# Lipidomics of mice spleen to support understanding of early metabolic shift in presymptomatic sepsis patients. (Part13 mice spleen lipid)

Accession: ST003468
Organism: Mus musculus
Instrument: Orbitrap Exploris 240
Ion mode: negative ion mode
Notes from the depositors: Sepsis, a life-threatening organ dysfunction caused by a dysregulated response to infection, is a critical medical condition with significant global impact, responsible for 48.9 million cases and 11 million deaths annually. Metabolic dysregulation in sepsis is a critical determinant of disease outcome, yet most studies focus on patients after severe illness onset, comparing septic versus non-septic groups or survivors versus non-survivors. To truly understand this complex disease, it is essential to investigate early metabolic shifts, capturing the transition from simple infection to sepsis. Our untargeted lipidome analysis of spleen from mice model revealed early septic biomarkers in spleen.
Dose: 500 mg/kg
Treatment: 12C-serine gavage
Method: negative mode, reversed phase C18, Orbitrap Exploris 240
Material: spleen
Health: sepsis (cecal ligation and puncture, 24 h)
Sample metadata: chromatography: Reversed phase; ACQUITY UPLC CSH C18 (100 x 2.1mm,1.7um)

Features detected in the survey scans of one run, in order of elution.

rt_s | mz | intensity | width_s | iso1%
568 | 1008.538 | 1.3e5 | 15 | -
568 | 940.487 | 9.4e4 | 25 | -
568 | 794.547 | 5.4e5 | 14 | -
569 | 1132.479 | 1.5e5 | 14 | -
569 | 889.545 | 1.3e5 | 16 | -
569 | 857.540 | 1.3e5 | 14 | -
569 | 1071.511 | 1.0e5 | 17 | 49
569 | 864.532 | 9.8e4 | 16 | 57
570 | 728.523 | 1.7e5 | 9 | 44
570 | 935.212 | 1.4e5 | 9 | -
570 | 1030.118 | 1.2e5 | 9 | 83
570 | 1010.121 | 1.1e5 | 12 | 46
570 | 1018.494 | 9.6e4 | 16 | -
570 | 1060.481 | 9.5e4 | 13 | -
570 | 990.166 | 4.0e5 | 8 | 82
570 | 730.106 | 2.1e5 | 10 | 59
571 | 934.215 | 1.4e5 | 9 | -
571 | 1025.200 | 1.1e5 | 10 | -
572 | 727.107 | 7.8e5 | 11 | 68
572 | 907.207 | 6.8e5 | 10 | 86
572 | 1006.124 | 4.0e5 | 11 | 81
572 | 979.173 | 1.8e5 | 10 | -
572 | 863.162 | 1.1e5 | 9 | 77
572 | 970.108 | 7.3e5 | 9 | 82
572 | 1021.199 | 6.3e5 | 11 | 91
572 | 943.183 | 4.5e5 | 10 | -
572 | 962.079 | 2.1e5 | 9 | 73
572 | 876.145 | 1.6e5 | 9 | -
573 | 945.182 | 5.3e5 | 10 | 64
573 | 944.184 | 5.0e5 | 9 | -
573 | 960.079 | 1.8e5 | 7 | 66
573 | 933.214 | 1.7e5 | 9 | -
573 | 889.196 | 1.6e5 | 10 | 86
573 | 877.143 | 1.6e5 | 10 | 50
573 | 895.154 | 1.3e5 | 24 | 63
573 | 970.202 | 3.0e5 | 9 | 82
573 | 921.150 | 2.7e5 | 10 | 90
573 | 977.170 | 2.2e5 | 9 | 77
574 | 966.205 | 1.2e5 | 10 | 53
574 | 981.224 | 1.0e5 | 10 | -
575 | 760.528 | 2.6e5 | 9 | 46
575 | 875.144 | 1.8e5 | 10 | -
575 | 996.095 | 2.3e5 | 10 | 82
575 | 801.126 | 1.2e5 | 12 | 74
576 | 827.628 | 2.1e5 | 11 | 59
576 | 595.100 | 1.0e5 | 11 | -
577 | 774.544 | 6.7e5 | 11 | 45
580 | 697.346 | 2.0e5 | 7 | 42
581 | 810.527 | 1.4e5 | 12 | 46
581 | 834.527 | 1.3e5 | 10 | -
581 | 661.369 | 7.4e5 | 8 | 38
581 | 671.398 | 5.6e5 | 8 | 41
581 | 652.473 | 2.8e5 | 7 | 36
581 | 681.427 | 2.6e5 | 9 | 46
581 | 595.487 | 1.4e5 | 8 | 37
581 | 536.504 | 1.1e5 | 7 | 28
581 | 872.499 | 1.0e5 | 10 | 69
581 | 696.486 | 9.4e4 | 7 | 66
582 | 789.548 | 7.6e5 | 12 | -
583 | 743.138 | 1.2e5 | 13 | 74
583 | 1050.456 | 1.1e5 | 12 | -
583 | 665.365 | 9.4e4 | 9 | 35
583 | 871.581 | 1.4e5 | 11 | -
583 | 989.488 | 1.3e5 | 10 | 49
584 | 984.549 | 4.1e5 | 12 | -
584 | 844.562 | 2.6e5 | 12 | -
584 | 1052.536 | 2.4e5 | 11 | -
584 | 492.109 | 1.8e5 | 52 | -
584 | 1013.089 | 1.7e5 | 8 | -
584 | 1015.088 | 1.6e5 | 7 | 70
584 | 461.116 | 1.5e5 | 9 | 47
584 | 888.504 | 9.6e4 | 10 | 71
585 | 858.526 | 7.0e5 | 11 | 52
585 | 1085.128 | 3.9e5 | 8 | 103
585 | 926.514 | 1.9e5 | 11 | 53
585 | 776.553 | 1.7e5 | 18 | -
585 | 814.598 | 9.4e4 | 13 | 61
585 | 988.484 | 2.2e5 | 12 | -
585 | 906.555 | 1.4e5 | 11 | 53
585 | 848.498 | 1.3e5 | 10 | -
585 | 912.550 | 1.2e5 | 12 | 54
585 | 904.517 | 9.6e4 | 14 | 75
586 | 920.497 | 4.1e5 | 11 | 60
586 | 985.552 | 2.4e5 | 12 | 34
586 | 845.566 | 1.6e5 | 9 | -
586 | 1014.089 | 1.5e5 | 8 | -
587 | 593.122 | 1.3e5 | 9 | 57
587 | 1053.539 | 1.3e5 | 12 | 43
587 | 1114.507 | 9.6e4 | 11 | -
587 | 990.566 | 2.0e5 | 12 | 50
587 | 893.153 | 2.0e5 | 22 | -
587 | 494.106 | 2.0e5 | 54 | -
587 | 996.076 | 1.4e5 | 11 | -
587 | 995.075 | 1.1e5 | 13 | -
587 | 1120.522 | 1.1e5 | 11 | -
587 | 938.552 | 1.0e5 | 11 | -
588 | 898.578 | 3.3e5 | 12 | 47
589 | 960.548 | 1.8e5 | 14 | 51
589 | 1028.536 | 1.1e5 | 13 | -
589 | 820.562 | 1.0e5 | 14 | -
